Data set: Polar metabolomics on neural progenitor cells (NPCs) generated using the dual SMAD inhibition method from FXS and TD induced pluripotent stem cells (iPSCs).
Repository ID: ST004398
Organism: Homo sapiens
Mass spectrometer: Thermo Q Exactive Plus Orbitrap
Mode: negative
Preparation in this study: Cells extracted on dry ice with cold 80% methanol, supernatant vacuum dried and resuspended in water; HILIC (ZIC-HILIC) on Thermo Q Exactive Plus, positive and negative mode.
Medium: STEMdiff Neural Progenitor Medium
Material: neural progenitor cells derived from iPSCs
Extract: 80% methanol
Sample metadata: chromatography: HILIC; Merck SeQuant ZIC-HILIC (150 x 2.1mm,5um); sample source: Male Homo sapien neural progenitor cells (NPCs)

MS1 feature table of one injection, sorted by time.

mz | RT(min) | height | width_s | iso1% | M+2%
210.982 | 8.18 | 2.8e5 | 13 | - | -
446.098 | 8.18 | 2.6e5 | 8 | 17 | -
259.057 | 8.18 | 2.6e5 | 8 | - | -
394.099 | 8.18 | 2.5e5 | 11 | - | -
422.120 | 8.18 | 2.5e5 | 11 | 27 | 13
73.568 | 8.18 | 2.1e5 | 7 | - | -
329.087 | 8.18 | 1.4e5 | 17 | - | -
337.089 | 8.19 | 7.2e5 | 11 | - | -
329.079 | 8.19 | 1.3e5 | 11 | - | -
167.043 | 8.21 | 9.6e5 | 20 | - | -
131.045 | 8.21 | 9.0e5 | 4 | - | -
101.071 | 8.21 | 7.1e5 | 11 | - | -
257.078 | 8.21 | 4.9e5 | 10 | 11 | -
291.131 | 8.21 | 2.9e5 | 8 | - | -
234.991 | 8.21 | 2.7e5 | 10 | - | -
176.155 | 8.21 | 2.5e5 | 11 | - | -
808.171 | 8.21 | 2.3e5 | 8 | - | -
209.030 | 8.21 | 2.2e5 | 25 | - | -
275.089 | 8.21 | 1.7e5 | 15 | - | -
281.103 | 8.21 | 1.7e5 | 13 | - | -
253.002 | 8.21 | 6.5e5 | 14 | - | -
236.077 | 8.21 | 3.5e5 | 20 | - | -
292.059 | 8.21 | 2.3e5 | 13 | - | -
336.105 | 8.21 | 1.5e5 | 11 | - | -
146.058 | 8.23 | 1.1e6 | 11 | - | -
189.003 | 8.23 | 1.1e6 | 14 | - | -
278.998 | 8.23 | 7.7e5 | 14 | - | -
300.039 | 8.23 | 7.1e5 | 10 | 13 | -
80.964 | 8.23 | 6.7e5 | 61 | - | -
838.134 | 8.23 | 4.9e5 | 10 | 37 | -
391.032 | 8.23 | 4.3e5 | 10 | - | -
357.027 | 8.23 | 3.9e5 | 10 | 12 | 36
374.041 | 8.23 | 3.3e5 | 10 | - | -
214.035 | 8.23 | 3.0e5 | 8 | - | -
367.052 | 8.23 | 2.9e5 | 15 | - | -
84.044 | 8.23 | 2.7e5 | 17 | - | -
157.086 | 8.23 | 2.5e5 | 20 | - | -
278.002 | 8.23 | 2.0e5 | 13 | - | -
152.082 | 8.23 | 1.9e5 | 10 | - | -
306.027 | 8.23 | 1.8e5 | 10 | - | -
106.048 | 8.23 | 1.6e5 | 7 | - | -
244.120 | 8.23 | 1.6e5 | 4 | - | -
97.106 | 8.23 | 1.4e5 | 6 | - | -
273.042 | 8.23 | 1.4e5 | 8 | - | -
375.037 | 8.25 | 1.1e6 | 11 | 13 | -
135.029 | 8.25 | 8.1e5 | 17 | - | -
365.036 | 8.25 | 7.9e5 | 10 | 17 | -
201.020 | 8.25 | 4.2e5 | 11 | - | -
437.020 | 8.25 | 2.6e5 | 7 | 17 | -
126.002 | 8.25 | 2.6e5 | 11 | - | -
173.903 | 8.25 | 2.2e5 | 13 | - | -
322.021 | 8.25 | 1.9e5 | 8 | - | -
385.062 | 8.25 | 1.8e5 | 10 | - | -
374.053 | 8.25 | 1.7e5 | 11 | - | -
373.039 | 8.26 | 6.0e5 | 6 | - | -
459.170 | 8.26 | 2.5e5 | 15 | 27 | 14
175.000 | 8.28 | 5.5e5 | 6 | - | -
378.072 | 8.28 | 3.4e5 | 17 | - | -
371.083 | 8.28 | 2.8e5 | 10 | 16 | -
212.074 | 8.28 | 2.4e5 | 20 | - | -
373.022 | 8.28 | 1.7e5 | 10 | 20 | -
343.076 | 8.28 | 8.1e5 | 8 | 12 | -
376.101 | 8.28 | 3.8e5 | 13 | 11 | -
481.164 | 8.28 | 1.8e5 | 15 | 18 | -
489.133 | 8.28 | 1.3e5 | 8 | - | -
107.049 | 8.30 | 3.2e5 | 61 | - | -
107.036 | 8.30 | 3.0e5 | 6 | - | -
164.071 | 8.30 | 1.9e5 | 11 | - | -
143.070 | 8.30 | 1.8e5 | 17 | - | -
103.998 | 8.30 | 1.6e5 | 7 | - | -
266.088 | 8.32 | 2.0e5 | 14 | - | -
345.063 | 8.32 | 1.6e5 | 8 | - | -
337.078 | 8.33 | 5.9e5 | 7 | - | -
341.109 | 8.33 | 3.4e5 | 10 | 17 | -
487.178 | 8.33 | 2.3e5 | 7 | 19 | -
305.063 | 8.33 | 1.4e5 | 8 | - | -
356.976 | 8.35 | 6.3e5 | 13 | 17 | -
299.097 | 8.35 | 5.1e5 | 6 | 10 | -
364.089 | 8.35 | 4.1e5 | 7 | 23 | -
353.073 | 8.35 | 2.3e5 | 7 | - | -
100.984 | 8.35 | 2.0e5 | 25 | - | -
74.992 | 8.35 | 1.9e5 | 15 | - | -
474.115 | 8.35 | 1.5e5 | 8 | 36 | -
355.980 | 8.35 | 1.7e5 | 17 | - | -
74.023 | 8.37 | 1.1e6 | 8 | - | -
431.091 | 8.37 | 3.1e5 | 10 | - | -
91.039 | 8.37 | 2.5e5 | 31 | - | -
117.054 | 8.37 | 2.5e5 | 13 | - | -
299.025 | 8.37 | 2.2e5 | 11 | - | -
193.035 | 8.37 | 2.1e5 | 18 | - | -
342.997 | 8.37 | 2.1e5 | 8 | - | -
471.105 | 8.37 | 2.0e5 | 10 | - | -
496.110 | 8.37 | 1.9e5 | 6 | - | -
72.992 | 8.37 | 1.7e5 | 7 | - | -
172.957 | 8.37 | 1.6e5 | 7 | - | -
144.065 | 8.40 | 7.2e5 | 10 | - | -
170.045 | 8.40 | 5.3e5 | 10 | - | -
151.050 | 8.40 | 4.7e5 | 8 | - | -
137.046 | 8.40 | 4.1e5 | 7 | - | -
104.024 | 8.40 | 3.9e5 | 7 | - | -
151.061 | 8.40 | 3.7e5 | 8 | - | -
302.100 | 8.40 | 3.0e5 | 8 | - | -
141.029 | 8.40 | 2.7e5 | 8 | - | -
100.003 | 8.40 | 2.7e5 | 23 | - | -
97.003 | 8.40 | 2.6e5 | 7 | - | -
148.062 | 8.40 | 2.4e5 | 14 | - | -
117.044 | 8.40 | 2.3e5 | 16 | - | -
220.083 | 8.40 | 2.3e5 | 4 | - | -
79.029 | 8.40 | 2.1e5 | 16 | - | -
182.056 | 8.40 | 2.1e5 | 7 | - | -
412.032 | 8.40 | 1.9e5 | 10 | - | -
293.099 | 8.40 | 1.6e5 | 10 | - | -
139.014 | 8.40 | 1.6e5 | 7 | - | -
199.098 | 8.40 | 1.6e5 | 8 | - | -
139.061 | 8.40 | 1.6e5 | 7 | - | -
168.077 | 8.40 | 1.5e5 | 6 | - | -
129.029 | 8.40 | 1.5e5 | 6 | - | -
127.014 | 8.40 | 1.3e5 | 13 | - | -
377.002 | 8.40 | 2.5e5 | 7 | - | -
350.040 | 8.40 | 1.4e5 | 8 | - | -
164.045 | 8.42 | 9.7e5 | 7 | - | -
116.024 | 8.42 | 9.1e5 | 7 | - | -
214.073 | 8.42 | 8.5e5 | 7 | - | -
135.055 | 8.42 | 7.8e5 | 7 | - | -
228.089 | 8.42 | 7.8e5 | 6 | 3 | -
225.089 | 8.42 | 7.5e5 | 6 | - | -
120.019 | 8.42 | 6.7e5 | 7 | - | -
265.019 | 8.42 | 6.5e5 | 7 | - | -
196.062 | 8.42 | 6.4e5 | 7 | - | -
156.056 | 8.42 | 5.7e5 | 7 | - | -
174.077 | 8.42 | 5.4e5 | 7 | - | -
193.072 | 8.42 | 5.2e5 | 7 | - | -
199.062 | 8.42 | 5.2e5 | 6 | - | -
179.056 | 8.42 | 5.0e5 | 7 | - | -
176.046 | 8.42 | 4.9e5 | 7 | - | -
203.093 | 8.42 | 4.8e5 | 11 | - | -
132.019 | 8.42 | 4.7e5 | 7 | - | -
229.084 | 8.42 | 4.5e5 | 3 | - | -
142.040 | 8.42 | 4.4e5 | 11 | - | -
230.104 | 8.42 | 4.4e5 | 6 | - | -
159.030 | 8.42 | 4.4e5 | 7 | - | -
255.100 | 8.42 | 4.3e5 | 6 | - | -
243.100 | 8.42 | 4.2e5 | 6 | - | -
155.035 | 8.42 | 4.2e5 | 6 | - | -
158.035 | 8.42 | 4.1e5 | 6 | - | -
169.051 | 8.42 | 3.9e5 | 7 | - | -
172.070 | 8.42 | 3.7e5 | 7 | - | -
227.105 | 8.42 | 3.6e5 | 3 | - | -
187.073 | 8.42 | 3.6e5 | 8 | - | -
203.057 | 8.42 | 3.5e5 | 6 | - | -
199.073 | 8.42 | 3.5e5 | 11 | - | -
147.055 | 8.42 | 3.5e5 | 7 | - | -
239.105 | 8.42 | 3.4e5 | 6 | - | -
354.061 | 8.42 | 3.4e5 | 5 | - | -
232.083 | 8.42 | 3.3e5 | 6 | - | -
176.082 | 8.42 | 3.2e5 | 11 | - | -
182.046 | 8.42 | 3.2e5 | 6 | - | -
149.034 | 8.42 | 3.1e5 | 8 | - | -
149.054 | 8.42 | 3.1e5 | 7 | - | -
226.073 | 8.42 | 3.1e5 | 7 | - | -
224.094 | 8.42 | 3.0e5 | 5 | - | -
223.073 | 8.42 | 3.0e5 | 5 | - | -
244.084 | 8.42 | 2.9e5 | 7 | - | -
122.071 | 8.42 | 2.9e5 | 14 | - | -
252.100 | 8.42 | 2.9e5 | 5 | - | -
219.088 | 8.42 | 2.8e5 | 7 | - | -
218.104 | 8.42 | 2.8e5 | 6 | - | -
215.093 | 8.42 | 2.8e5 | 6 | - | -
119.035 | 8.42 | 2.7e5 | 7 | - | -
172.051 | 8.42 | 2.7e5 | 14 | - | -
269.116 | 8.42 | 2.7e5 | 5 | - | -
136.014 | 8.42 | 2.6e5 | 6 | - | -
141.066 | 8.42 | 2.6e5 | 18 | - | -
213.078 | 8.42 | 2.6e5 | 6 | - | -
168.040 | 8.42 | 2.6e5 | 7 | - | -
126.030 | 8.42 | 2.6e5 | 6 | - | -
217.084 | 8.42 | 2.5e5 | 6 | - | -
123.030 | 8.42 | 2.5e5 | 13 | - | -
158.054 | 8.42 | 2.4e5 | 6 | - | -
108.044 | 8.42 | 2.3e5 | 25 | - | -
180.041 | 8.42 | 2.3e5 | 6 | - | -
153.029 | 8.42 | 2.2e5 | 7 | - | -
239.068 | 8.42 | 2.2e5 | 5 | - | -
215.068 | 8.42 | 2.1e5 | 6 | - | -
149.082 | 8.42 | 2.1e5 | 11 | - | -
155.045 | 8.42 | 2.1e5 | 8 | - | -
115.029 | 8.42 | 2.0e5 | 6 | - | -
245.079 | 8.42 | 2.0e5 | 6 | - | -
266.116 | 8.42 | 2.0e5 | 5 | - | -
164.065 | 8.42 | 2.0e5 | 8 | - | -
258.100 | 8.42 | 1.9e5 | 6 | - | -
344.032 | 8.42 | 1.9e5 | 18 | - | -
234.099 | 8.42 | 1.9e5 | 5 | - | -
227.068 | 8.42 | 1.9e5 | 5 | - | -
268.095 | 8.42 | 1.9e5 | 6 | - | -
229.073 | 8.42 | 1.8e5 | 4 | - | -
238.084 | 8.42 | 1.8e5 | 4 | - | -
270.111 | 8.42 | 1.7e5 | 6 | - | -
190.081 | 8.42 | 1.7e5 | 7 | - | -
279.100 | 8.42 | 1.7e5 | 4 | - | -
